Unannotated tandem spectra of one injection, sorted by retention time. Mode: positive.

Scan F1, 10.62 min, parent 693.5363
(693.530 999) / (352.898 371) / (409.292 272) / (123.041 261) / (226.957 261) / (524.495 256) / (666.152 241) / (408.327 230) / (638.465 230) / (541.479 225) / (295.190 220) / (673.430 220) / (538.597 209) / (543.532 204) / (399.350 199) / (523.457 194) / (691.593 194) / (542.502 188) / (380.274 183) / (354.904 173) / (426.129 173) / (439.286 173) / (501.419 173) / (637.488 173) / (651.343 162) / (691.511 162) / (691.684 162) / (457.240 152) / (519.496 152) / (627.534 152) / (256.215 146) / (347.172 146) / (404.338 146) / (446.245 141) / (577.574 141) / (690.504 141)

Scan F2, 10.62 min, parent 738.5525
(361.275 999) / (184.070 853) / (203.179 290) / (362.278 286) / (678.472 243) / (319.151 200) / (125.004 193) / (185.079 193) / (164.003 183) / (309.105 176) / (529.078 176) / (127.878 173) / (277.144 173) / (395.259 166) / (147.082 156) / (269.222 156) / (186.135 153) / (133.108 150) / (454.255 150) / (680.496 150) / (145.109 146) / (271.236 146) / (285.111 146) / (378.311 146) / (250.114 143) / (158.964 140) / (279.264 140) / (379.293 140) / (171.121 137) / (423.292 137) / (93.071 133) / (305.237 133) / (280.312 130) / (105.068 127) / (391.259 127) / (321.233 123)

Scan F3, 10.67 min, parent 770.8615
(226.951 999) / (362.924 452) / (430.914 305) / (294.934 147) / (228.958 125) / (767.577 121) / (363.932 119) / (566.867 119) / (379.304 107) / (289.253 95) / (166.001 92) / (158.966 90) / (502.459 90) / (736.509 88) / (498.902 87) / (285.107 85) / (431.907 85) / (184.070 83) / (438.188 81) / (733.310 81) / (731.524 80) / (380.277 78) / (577.572 78) / (614.580 78) / (179.106 76) / (265.083 76) / (341.299 76) / (352.890 76) / (366.990 76) / (768.501 76) / (140.950 74) / (381.146 74) / (603.800 74) / (646.926 74) / (549.481 73) / (227.954 71)

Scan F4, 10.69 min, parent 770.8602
(362.924 999) / (226.949 791) / (430.911 486) / (294.940 266) / (431.937 261) / (457.260 255) / (129.070 169) / (363.928 158) / (139.150 153) / (185.075 150) / (742.507 150) / (701.477 147) / (532.288 144) / (702.502 142) / (498.913 139) / (73.942 136) / (633.515 133) / (151.147 130) / (767.711 130) / (460.413 128) / (158.964 125) / (158.986 122) / (246.221 122) / (246.768 122) / (382.164 122) / (450.303 122) / (614.588 122) / (688.646 122) / (267.075 119) / (364.951 119) / (565.324 119) / (351.218 117) / (654.776 117) / (228.964 114) / (370.194 114) / (381.158 111)

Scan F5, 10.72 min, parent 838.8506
(430.915 999) / (362.927 745) / (226.952 319) / (772.506 192) / (294.937 187) / (498.901 182) / (835.620 138) / (184.078 135) / (566.885 135) / (599.814 130) / (159.119 127) / (146.981 117) / (367.170 117) / (377.223 114) / (721.452 114) / (430.408 109) / (568.892 109) / (834.611 109) / (431.920 106) / (283.267 101) / (364.921 101) / (407.302 101) / (420.391 101) / (447.194 101) / (703.407 101) / (771.504 101) / (781.581 101) / (251.240 99) / (369.353 99) / (706.470 99) / (836.609 99) / (124.087 96) / (158.966 93) / (168.073 93) / (417.366 93) / (135.007 91)

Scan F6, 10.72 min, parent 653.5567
(653.549 999) / (226.953 265) / (242.921 139) / (368.345 108) / (262.260 106) / (427.311 106) / (140.055 102) / (413.956 100) / (107.084 97) / (227.951 95) / (294.226 89) / (551.456 89) / (519.499 87) / (368.391 83) / (197.075 79) / (295.220 79) / (443.354 79) / (595.326 79) / (338.304 77) / (372.249 77) / (158.958 75) / (243.942 75) / (612.133 75) / (624.000 75) / (634.662 75) / (420.770 73) / (611.596 73) / (636.784 73) / (297.284 72) / (584.484 72) / (651.326 72) / (150.137 70) / (283.256 70) / (500.489 70) / (420.856 68) / (584.517 68)

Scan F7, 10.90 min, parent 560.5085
(557.503 999) / (158.962 892) / (294.137 585) / (312.290 521) / (432.299 521) / (477.167 500) / (499.435 500) / (287.088 478) / (134.997 468) / (226.981 457) / (212.159 446) / (305.268 446) / (179.183 436) / (275.133 436) / (365.227 425) / (448.329 425) / (427.305 414) / (484.962 414) / (235.092 404) / (191.100 393) / (308.914 393) / (294.290 383) / (551.365 383) / (519.942 372) / (557.566 372) / (333.277 361) / (487.401 361) / (491.339 361) / (502.405 340) / (558.438 340) / (218.909 329) / (300.367 319) / (377.229 319) / (539.728 319) / (557.312 308)

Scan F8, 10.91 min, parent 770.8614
(226.951 999) / (362.926 390) / (294.936 270) / (627.530 204) / (279.083 172) / (335.216 172) / (619.530 139) / (117.072 127) / (108.090 121) / (280.087 121) / (354.160 121) / (430.910 112) / (299.099 110) / (277.139 108) / (508.323 104) / (391.280 98) / (768.499 98) / (410.252 96) / (213.177 94) / (295.226 94) / (146.980 92) / (227.956 92) / (289.749 92) / (378.265 92) / (643.550 92) / (700.522 92) / (767.762 90) / (375.185 88) / (489.348 88) / (498.892 88) / (627.576 88) / (207.105 86) / (336.195 86) / (447.899 86) / (611.569 84) / (331.272 82)

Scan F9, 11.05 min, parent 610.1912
(355.067 999) / (283.262 553) / (239.091 317) / (299.056 229) / (356.068 189) / (252.269 177) / (415.034 161) / (300.064 160) / (221.084 156) / (284.281 151) / (285.004 147) / (264.266 121) / (243.940 118) / (417.033 113) / (436.067 104) / (238.256 97) / (443.282 97) / (606.898 95) / (485.415 90) / (309.286 88) / (207.040 87) / (366.895 85) / (74.893 83) / (265.272 83) / (282.055 83) / (296.277 83) / (361.241 83) / (358.170 82) / (285.288 80) / (401.988 80) / (236.253 78) / (301.055 78) / (590.609 78) / (374.080 76) / (416.041 76) / (132.988 75)

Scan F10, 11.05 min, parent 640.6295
(640.624 999) / (638.424 541) / (637.429 339) / (312.328 303) / (283.256 220) / (311.293 210) / (623.617 175) / (356.352 164) / (311.939 159) / (530.450 142) / (638.617 142) / (540.514 139) / (357.353 129) / (638.507 129) / (384.384 126) / (624.830 126) / (572.488 121) / (492.858 116) / (575.257 116) / (135.003 114) / (226.953 114) / (363.236 114) / (506.879 114) / (528.816 114) / (264.229 111) / (310.308 111) / (352.804 109) / (437.182 109) / (366.119 106) / (243.939 104) / (328.326 104) / (498.899 101) / (565.306 101) / (637.552 101) / (115.043 99) / (468.286 99)

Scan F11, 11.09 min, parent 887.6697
(226.948 999) / (884.624 826) / (885.699 799) / (885.629 772) / (625.814 719) / (480.942 693) / (505.397 653) / (158.963 599) / (420.882 599) / (609.261 599) / (277.170 586) / (567.393 586) / (134.998 573) / (147.014 533) / (595.505 519) / (725.490 506) / (430.911 493) / (534.865 493) / (885.535 493) / (614.279 480) / (504.378 466) / (748.546 466) / (591.333 453) / (174.944 440) / (514.944 440) / (634.856 440) / (825.702 440) / (316.034 426) / (362.922 426) / (498.912 426) / (713.534 426) / (749.689 426) / (821.548 426) / (822.530 426) / (542.955 413) / (619.530 413)

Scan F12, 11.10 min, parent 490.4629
(158.967 999) / (216.922 925) / (226.950 810) / (376.207 473) / (487.424 473) / (488.427 431) / (137.041 389) / (488.193 389) / (277.140 379) / (218.922 368) / (472.319 368) / (298.912 358) / (417.150 347) / (488.382 347) / (353.069 337) / (364.184 337) / (420.117 337) / (430.327 326) / (487.380 326) / (289.039 305) / (417.301 305) / (203.064 294) / (401.338 294) / (358.091 273) / (445.160 263) / (488.298 252) / (285.354 53)

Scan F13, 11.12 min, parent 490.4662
(490.460 999) / (177.009 455) / (366.902 437) / (123.036 428) / (149.998 428) / (487.296 392) / (162.940 384) / (488.271 366) / (216.922 348) / (226.950 348) / (488.434 348) / (298.911 330) / (179.101 312) / (208.944 303) / (263.114 303) / (487.348 303) / (488.399 285) / (424.240 277) / (375.208 268) / (389.858 241) / (420.308 241) / (455.789 241) / (158.962 232) / (165.049 232) / (362.917 232) / (431.344 223) / (221.113 214) / (290.176 187) / (485.743 152)

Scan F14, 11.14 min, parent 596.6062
(312.325 999) / (311.292 623) / (312.295 268) / (226.948 196) / (158.962 193) / (578.570 185) / (584.143 168) / (283.260 155) / (284.264 155) / (227.947 152) / (278.997 152) / (594.570 152) / (340.354 146) / (592.019 146) / (206.759 135) / (593.399 135) / (266.282 132) / (347.273 132) / (553.338 132) / (338.343 130) / (593.559 130) / (355.187 127) / (200.143 124) / (314.191 121) / (486.387 121) / (581.512 121) / (294.949 119) / (313.296 119) / (270.812 116) / (283.105 116) / (367.115 116) / (461.031 113) / (237.728 110) / (594.466 110) / (200.949 108) / (247.030 108)

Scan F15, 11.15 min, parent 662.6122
(662.609 999) / (226.953 527) / (659.394 479) / (430.927 409) / (659.559 402) / (659.516 361) / (242.927 347) / (357.353 340) / (363.921 333) / (491.282 319) / (268.950 305) / (420.907 291) / (495.248 291) / (520.494 291) / (660.516 291) / (216.925 284) / (282.272 284) / (387.125 278) / (660.467 278) / (255.975 270) / (315.224 270) / (491.873 270) / (592.537 270) / (378.227 264) / (551.328 264) / (356.353 257) / (550.375 257) / (659.915 257) / (178.085 250) / (241.221 250) / (463.442 250) / (135.129 243) / (385.386 236) / (489.326 236) / (607.396 236) / (658.485 236)

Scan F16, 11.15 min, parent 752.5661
(611.532 999) / (365.311 975) / (750.539 766) / (749.555 638) / (226.952 582) / (750.549 545) / (707.496 533) / (158.960 398) / (612.540 386) / (164.007 337) / (196.179 337) / (242.199 306) / (585.533 306) / (276.878 300) / (392.280 288) / (685.435 288) / (434.870 270) / (712.391 270) / (613.531 264) / (686.422 257) / (400.258 251) / (686.480 251) / (434.905 245) / (601.947 245) / (253.312 239) / (362.924 233) / (363.288 233) / (611.579 233) / (327.111 227) / (467.248 227) / (603.222 227) / (608.519 227) / (609.569 227) / (616.518 227) / (123.120 221) / (243.932 221)

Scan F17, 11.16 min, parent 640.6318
(640.624 999) / (311.293 252) / (356.351 190) / (312.292 69) / (384.396 62) / (312.321 61) / (357.366 60) / (607.922 57) / (596.433 56) / (602.466 54) / (637.452 53) / (331.338 51) / (637.531 50) / (158.965 49) / (338.333 49) / (439.142 47) / (578.581 47) / (638.416 47) / (375.359 46) / (379.916 45) / (463.272 45) / (229.985 44) / (313.293 44) / (329.249 43) / (569.313 43) / (269.717 41) / (597.507 41) / (284.262 40) / (544.634 40) / (574.412 40) / (284.315 39) / (316.384 39) / (330.329 39) / (339.322 39) / (385.383 39) / (484.110 39)

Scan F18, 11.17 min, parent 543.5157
(543.519 999) / (541.492 254) / (230.925 195) / (298.915 191) / (541.283 191) / (541.450 191) / (270.980 183) / (405.337 172) / (312.312 168) / (134.998 160) / (455.212 156) / (484.324 152) / (319.178 148) / (394.269 148) / (498.371 144) / (275.164 137) / (499.370 137) / (467.864 133) / (158.971 129) / (361.199 129) / (527.412 129) / (540.497 129) / (256.274 125) / (477.468 125) / (482.291 121) / (107.966 113) / (471.295 105) / (327.026 101) / (334.943 101) / (340.275 101) / (360.927 101)

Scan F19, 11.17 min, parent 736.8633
(226.948 999) / (430.907 843) / (734.523 656) / (361.276 570) / (362.929 539) / (179.064 460) / (599.529 453) / (394.870 421) / (152.176 406) / (673.574 375) / (498.902 367) / (280.295 343) / (330.954 343) / (649.382 343) / (702.858 343) / (95.081 328) / (184.069 312) / (363.931 312) / (561.373 312) / (670.443 312) / (420.888 304) / (465.212 297) / (501.368 297) / (597.523 289) / (651.553 289) / (733.704 289) / (158.961 281) / (612.535 281) / (378.375 273) / (469.949 273) / (474.938 273) / (634.922 273) / (378.278 265) / (428.747 265) / (728.885 265) / (734.626 258)

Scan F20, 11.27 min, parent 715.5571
(647.558 999) / (648.570 641) / (226.948 495) / (557.518 261) / (558.540 261) / (560.511 234) / (712.679 234) / (466.862 225) / (307.288 215) / (371.129 215) / (184.072 211) / (267.270 211) / (173.073 206) / (177.158 183) / (319.221 183) / (572.850 183) / (713.391 183) / (337.264 179) / (366.899 179) / (309.254 174) / (375.209 174) / (646.535 174) / (191.142 170) / (293.285 170) / (556.535 165) / (713.557 165) / (143.005 160) / (279.223 160) / (362.928 160) / (467.387 160) / (337.193 156) / (406.290 156) / (458.413 156) / (482.540 156) / (557.365 156) / (588.797 156)

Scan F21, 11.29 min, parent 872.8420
(226.951 999) / (802.561 436) / (869.648 349) / (870.603 314) / (209.088 296) / (435.237 296) / (498.899 296) / (226.985 290) / (224.871 279) / (171.848 273) / (363.922 267) / (870.842 267) / (111.977 261) / (362.921 244) / (870.783 244) / (613.565 232) / (601.208 226) / (634.857 226) / (869.682 226) / (803.586 221) / (212.125 215) / (341.226 215) / (430.916 215) / (406.262 209) / (551.446 209) / (556.849 209) / (591.247 209) / (868.672 209) / (207.163 203) / (744.883 203) / (869.572 203) / (802.618 197) / (637.667 192) / (702.843 192) / (737.567 192) / (772.852 192)

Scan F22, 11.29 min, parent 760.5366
(226.948 999) / (719.493 497) / (227.957 405) / (164.006 378) / (352.893 350) / (420.921 267) / (158.965 262) / (359.257 249) / (362.921 249) / (718.468 244) / (184.071 239) / (312.324 239) / (422.878 239) / (145.994 235) / (185.075 235) / (756.474 235) / (169.106 230) / (285.137 230) / (353.058 230) / (481.226 221) / (269.228 216) / (532.522 216) / (740.779 216) / (249.148 212) / (511.825 207) / (137.130 203) / (217.075 203) / (217.104 203) / (293.299 203) / (347.263 203) / (367.314 203) / (200.009 198) / (242.205 198) / (756.769 198) / (138.096 193) / (308.307 193)

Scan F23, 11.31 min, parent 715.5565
(647.563 999) / (226.953 365) / (648.562 336) / (362.927 232) / (557.515 211) / (337.269 203) / (466.878 168) / (349.201 148) / (370.263 142) / (251.243 139) / (488.879 139) / (545.377 136) / (620.594 136) / (156.040 130) / (638.813 130) / (243.945 127) / (432.929 127) / (489.271 127) / (573.512 127) / (601.442 127) / (534.861 125) / (400.908 122) / (701.662 122) / (711.620 119) / (712.552 119) / (123.039 116) / (195.008 116) / (319.310 116) / (525.323 116) / (712.641 113) / (184.073 110) / (212.209 107) / (412.080 107) / (713.104 107) / (713.696 107) / (275.243 104)

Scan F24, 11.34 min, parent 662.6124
(662.604 999) / (551.337 496) / (123.045 417) / (430.911 349) / (351.166 325) / (382.370 325) / (336.163 313) / (365.198 306) / (198.120 288) / (249.723 288) / (487.402 282) / (496.264 282) / (452.293 276) / (660.599 276) / (331.244 257) / (356.339 257) / (403.313 257) / (352.214 251) / (251.123 245) / (311.289 245) / (545.446 245) / (607.451 245) / (384.419 239) / (495.272 233) / (326.240 227) / (660.507 227) / (226.954 221) / (420.884 221) / (352.908 215) / (417.224 215) / (487.341 215) / (546.418 202) / (623.348 202) / (300.889 196) / (136.121 190) / (329.241 190)

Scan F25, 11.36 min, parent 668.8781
(226.949 999) / (666.640 695) / (283.268 397) / (362.930 324) / (627.561 283) / (330.274 268) / (310.854 263) / (284.271 258) / (122.948 252) / (603.533 252) / (64.949 247) / (418.374 242) / (665.584 242) / (311.312 237) / (221.179 232) / (227.961 206) / (305.092 206) / (312.325 206) / (338.355 206) / (498.903 206) / (666.538 201) / (295.271 196) / (158.959 185) / (323.060 185) / (513.532 185) / (621.328 180) / (611.546 175) / (653.626 175) / (284.170 170) / (294.236 170) / (585.279 165) / (156.983 160) / (377.219 160) / (382.354 155) / (610.376 155) / (666.765 144)

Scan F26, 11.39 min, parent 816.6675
(654.600 999) / (184.070 459) / (406.940 362) / (226.947 350) / (270.980 344) / (637.605 344) / (757.475 310) / (137.060 299) / (142.941 299) / (263.121 299) / (588.469 293) / (655.790 293) / (316.278 287) / (639.733 270) / (655.596 264) / (476.295 258) / (221.111 253) / (234.212 247) / (802.560 247) / (492.293 241) / (179.106 230) / (577.286 230) / (618.608 230) / (686.315 230) / (812.485 230) / (325.061 224) / (814.557 224) / (337.934 218) / (158.966 212) / (600.567 212) / (350.208 207) / (422.882 207) / (433.732 207) / (748.415 207) / (217.198 201) / (498.907 201)

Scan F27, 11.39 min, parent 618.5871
(338.341 999) / (312.329 936) / (311.293 811) / (312.371 648) / (226.961 513) / (345.276 450) / (312.293 432) / (507.365 432) / (508.375 432) / (615.573 432) / (341.307 423) / (377.227 405) / (610.838 405) / (121.098 396) / (471.446 396) / (604.614 396) / (135.003 387) / (313.323 378) / (274.243 369) / (587.606 369) / (123.101 351) / (201.929 351) / (349.197 351) / (391.285 342) / (107.968 324) / (313.272 324) / (237.110 315) / (555.409 315) / (614.610 315) / (505.393 306) / (615.493 306) / (615.539 306) / (340.352 297) / (616.568 297) / (503.472 288) / (615.651 288)

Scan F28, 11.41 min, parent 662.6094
(662.608 999) / (55.055 297) / (321.389 297) / (53.026 291) / (273.116 291) / (323.321 285) / (489.891 274) / (583.121 263) / (551.322 257) / (283.260 240) / (240.969 234) / (382.351 234) / (487.341 234) / (552.305 234) / (169.080 228) / (495.285 228) / (500.665 228) / (630.895 228) / (226.952 217) / (339.164 217) / (352.893 217) / (492.902 217) / (217.931 211) / (356.338 205) / (357.358 205) / (298.919 200) / (354.914 200) / (430.899 200) / (496.260 200) / (495.254 188) / (570.852 188) / (407.370 171) / (306.139 166) / (555.606 166) / (197.077 160) / (536.431 154)

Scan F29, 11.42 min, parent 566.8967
(226.951 999) / (158.962 415) / (227.955 112) / (284.297 108) / (284.323 82) / (232.899 66) / (302.170 61) / (534.254 59) / (312.316 57) / (362.924 57) / (330.918 56) / (565.311 55) / (283.274 53) / (466.313 53) / (159.963 52) / (313.332 52) / (465.231 52) / (553.119 52) / (90.974 51) / (226.176 51) / (132.981 48) / (197.192 48) / (285.295 48) / (510.144 48) / (284.912 47) / (211.089 46) / (157.103 44) / (294.940 44) / (469.259 44) / (193.077 43) / (228.953 43) / (284.258 43) / (523.328 43) / (534.576 43) / (311.308 42) / (502.888 42)

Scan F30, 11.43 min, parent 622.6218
(622.614 999) / (338.337 400) / (311.294 370) / (312.295 307) / (620.530 292) / (226.951 258) / (619.523 165) / (216.924 152) / (619.596 150) / (620.579 138) / (450.202 110) / (457.409 110) / (340.346 108) / (567.261 106) / (367.177 100) / (362.936 99) / (620.353 99) / (95.097 97) / (555.423 97) / (341.354 93) / (606.594 93) / (620.406 93) / (353.196 91) / (435.909 89) / (313.337 87) / (609.330 87) / (479.204 85) / (462.879 83) / (485.402 83) / (159.970 81) / (287.756 81) / (352.901 81) / (434.888 81) / (619.440 81) / (339.344 79) / (535.335 79)

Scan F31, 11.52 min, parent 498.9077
(226.950 999) / (158.963 762) / (496.835 183) / (230.940 126) / (496.330 126) / (160.967 109) / (389.187 105) / (74.898 101) / (161.023 97) / (159.965 86) / (184.894 84) / (313.103 84) / (90.976 82) / (389.159 82) / (364.172 80) / (496.879 78) / (140.078 76) / (259.017 76) / (457.421 76) / (366.895 71) / (480.501 71) / (485.568 71) / (305.199 67) / (332.298 67) / (193.082 63) / (307.023 63) / (262.108 59) / (431.283 55) / (341.961 52) / (441.341 52) / (160.134 48) / (160.880 48) / (92.024 44) / (227.794 42) / (230.163 42) / (300.823 42)

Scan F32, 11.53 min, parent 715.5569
(647.555 999) / (648.560 491) / (557.499 417) / (226.949 352) / (713.554 278) / (339.299 248) / (713.634 235) / (156.040 226) / (329.238 226) / (647.695 226) / (165.161 217) / (135.076 204) / (184.078 195) / (337.281 191) / (340.311 191) / (388.308 191) / (573.495 182) / (430.956 178) / (309.222 169) / (343.308 165) / (412.479 165) / (453.257 165) / (645.545 161) / (123.092 156) / (257.256 156) / (374.920 156) / (380.319 156) / (711.505 156) / (137.134 152) / (138.086 152) / (155.016 143) / (207.956 143) / (248.219 143) / (437.214 143) / (574.516 143) / (591.164 143)

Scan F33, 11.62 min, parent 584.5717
(311.296 999) / (158.965 659) / (226.950 486) / (283.265 486) / (344.352 292) / (381.134 292) / (313.303 265) / (237.149 254) / (312.302 238) / (581.795 221) / (106.952 216) / (312.293 216) / (378.893 216) / (548.907 216) / (271.166 211) / (582.496 211) / (316.204 200) / (582.381 200) / (584.568 194) / (243.945 189) / (582.582 184) / (311.939 178) / (242.921 173) / (581.493 173) / (270.276 167) / (548.605 167) / (345.253 162) / (541.278 162) / (311.336 157) / (393.211 157) / (347.215 151) / (362.947 151) / (536.605 151) / (259.193 146) / (582.323 146) / (242.970 140)

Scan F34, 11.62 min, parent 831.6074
(226.952 999) / (184.071 900) / (430.914 668) / (831.607 591) / (647.503 506) / (447.925 408) / (761.542 387) / (511.460 380) / (828.782 373) / (233.038 366) / (362.936 359) / (510.062 338) / (766.616 331) / (769.725 331) / (811.458 324) / (354.895 317) / (479.347 317) / (158.961 310) / (762.546 310) / (294.943 302) / (352.221 295) / (164.003 281) / (352.897 281) / (435.310 281) / (507.241 281) / (773.515 281) / (216.925 274) / (422.877 274) / (696.633 274) / (498.918 267) / (619.536 267) / (738.020 267) / (827.670 267) / (249.110 260) / (521.322 260) / (556.862 260)

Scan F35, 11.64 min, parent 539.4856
(539.478 999) / (537.329 503) / (268.964 370) / (226.955 340) / (282.280 340) / (421.064 340) / (227.953 318) / (377.158 318) / (469.329 311) / (158.962 303) / (130.003 296) / (325.155 296) / (266.984 289) / (407.194 274) / (537.266 274) / (200.949 259) / (123.121 252) / (423.259 252) / (306.975 244) / (235.127 237) / (497.391 237) / (242.921 229) / (283.260 229) / (502.278 222) / (178.992 215) / (185.113 200) / (475.923 178) / (306.999 170) / (284.292 155) / (185.081 148) / (313.783 118) / (471.300 96) / (106.039 59) / (356.903 37)

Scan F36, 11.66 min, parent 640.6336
(226.949 999) / (267.127 839) / (356.351 616) / (158.958 408) / (226.973 408) / (371.150 408) / (259.055 400) / (312.323 384) / (437.181 384) / (313.318 376) / (300.279 360) / (552.266 360) / (243.933 352) / (298.919 344) / (174.933 336) / (310.312 336) / (330.857 336) / (193.088 328) / (242.929 328) / (433.338 328) / (508.236 328) / (622.634 328) / (216.914 320) / (487.407 320) / (541.339 320) / (287.142 304) / (553.274 304) / (578.787 304) / (312.287 296) / (357.350 296) / (621.656 296) / (283.253 288) / (338.326 288) / (367.158 280) / (384.388 280) / (575.428 280)

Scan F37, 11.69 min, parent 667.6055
(667.597 999) / (226.949 851) / (283.262 464) / (665.531 435) / (311.293 382) / (430.913 354) / (475.305 258) / (467.304 244) / (362.923 234) / (270.979 229) / (284.264 229) / (259.119 220) / (587.228 201) / (624.852 196) / (235.132 191) / (294.934 191) / (382.373 186) / (226.984 182) / (495.465 182) / (543.389 182) / (460.962 177) / (664.701 167) / (665.422 167) / (207.950 163) / (362.933 163) / (312.332 158) / (664.937 158) / (665.609 158) / (335.080 153) / (475.687 143) / (605.451 143) / (614.790 139) / (142.074 134) / (242.917 134) / (378.312 134) / (400.390 129)

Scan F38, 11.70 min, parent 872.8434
(226.948 999) / (229.059 401) / (311.190 381) / (649.659 381) / (639.867 355) / (292.213 348) / (176.029 342) / (362.011 322) / (566.879 315) / (430.914 309) / (734.656 309) / (808.485 289) / (870.810 276) / (668.835 270) / (366.902 263) / (294.946 256) / (665.547 256) / (681.839 250) / (740.063 243) / (498.896 237) / (666.907 237) / (249.150 217) / (564.278 217) / (568.880 217) / (604.879 217) / (634.871 217) / (362.920 210) / (635.888 210) / (869.760 210) / (504.243 204) / (691.497 204) / (869.582 204) / (242.920 197) / (762.798 191) / (770.292 191) / (801.735 191)

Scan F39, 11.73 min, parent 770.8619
(226.951 999) / (362.924 515) / (430.913 393) / (294.937 145) / (184.072 125) / (158.964 84) / (431.930 78) / (364.932 61) / (379.277 57) / (243.948 55) / (251.240 49) / (172.156 47) / (298.974 46) / (460.255 46) / (627.606 46) / (498.957 45) / (153.159 44) / (228.949 41) / (367.696 41) / (381.337 41) / (331.280 40) / (767.728 40) / (366.099 39) / (276.928 38) / (376.250 38) / (575.662 38) / (617.577 38) / (768.501 38) / (277.932 37) / (713.460 37) / (732.509 37) / (443.161 36) / (706.512 36) / (731.493 36) / (91.001 35) / (235.089 35)

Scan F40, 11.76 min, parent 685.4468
(685.442 999) / (429.089 684) / (225.042 379) / (360.029 338) / (430.096 333) / (431.087 297) / (359.034 292) / (298.912 269) / (293.143 251) / (295.094 246) / (355.081 246) / (361.030 233) / (269.976 228) / (359.071 228) / (463.277 228) / (574.456 228) / (73.005 224) / (341.021 219) / (231.097 214) / (363.346 214) / (400.984 214) / (480.690 214) / (683.542 210) / (584.467 201) / (142.010 196) / (621.513 196) / (356.081 192) / (357.087 192) / (432.087 192) / (540.900 192) / (299.115 187) / (420.880 182) / (433.099 182) / (158.961 178) / (171.960 178) / (264.119 173)

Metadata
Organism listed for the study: Bryozoan and Tunicates
MS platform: maXis
Preparation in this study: Invertebrate extracts analysed by UPLC-MS/MS on a maXis instrument.
Study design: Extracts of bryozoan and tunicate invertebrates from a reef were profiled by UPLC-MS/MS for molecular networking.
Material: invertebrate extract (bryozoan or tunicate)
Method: UPLC-MS/MS, maXis
Project: Moorea Reef Invertebrate Interactions UPLC MS/MS
